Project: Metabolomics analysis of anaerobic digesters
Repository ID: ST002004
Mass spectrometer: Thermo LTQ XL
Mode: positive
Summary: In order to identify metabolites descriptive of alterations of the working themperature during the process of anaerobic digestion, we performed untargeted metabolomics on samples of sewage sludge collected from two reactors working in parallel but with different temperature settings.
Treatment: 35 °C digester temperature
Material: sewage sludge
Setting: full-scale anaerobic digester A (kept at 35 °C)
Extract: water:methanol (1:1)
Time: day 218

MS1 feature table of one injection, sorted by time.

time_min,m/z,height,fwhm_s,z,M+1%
10.34,199.039,1.9e4,22,-,-
10.34,104.107,1.4e4,14,-,-
10.36,60.044,3.6e5,16,-,-
10.36,212.086,3.5e4,19,-,-
10.36,286.099,2.4e4,14,-,-
10.36,305.087,2.0e4,17,-,-
10.36,525.867,9.4e3,9,-,-
10.37,242.087,4.4e4,21,-,-
10.37,268.098,4.0e4,4,-,-
10.37,164.121,2.1e4,15,-,-
10.37,158.012,2.0e4,13,-,-
10.37,286.137,1.6e4,6,-,-
10.37,286.091,1.5e4,6,-,-
10.37,466.623,1.2e4,8,-,-
10.37,402.046,1.1e4,9,-,-
10.37,99.091,8.6e3,7,-,-
10.39,268.103,7.2e4,6,-,-
10.39,164.114,4.5e4,19,-,-
10.39,375.176,1.1e4,6,-,-
10.39,222.152,1.0e4,6,-,-
10.39,56.049,8.2e3,6,-,-
10.40,219.017,4.0e4,20,-,-
10.40,286.129,3.0e4,14,-,-
10.40,164.117,2.8e4,16,-,-
10.40,384.082,2.0e4,16,-,-
10.40,117.074,1.9e4,12,-,-
10.42,354.169,5.5e4,4,-,-
10.42,402.209,5.5e4,4,-,-
10.43,60.044,3.4e5,11,-,-
10.43,90.055,1.2e5,8,-,-
10.43,524.212,8.7e4,5,-,-
10.43,515.159,8.2e4,4,-,-
10.43,562.167,6.9e4,4,-,-
10.43,239.094,5.2e4,11,-,-
10.43,239.117,4.8e4,11,-,-
10.43,541.165,4.4e4,6,-,-
10.43,506.201,4.0e4,7,-,-
10.45,477.204,3.3e5,6,1,15
10.45,240.103,7.2e4,10,-,-
10.45,268.096,6.2e4,14,-,-
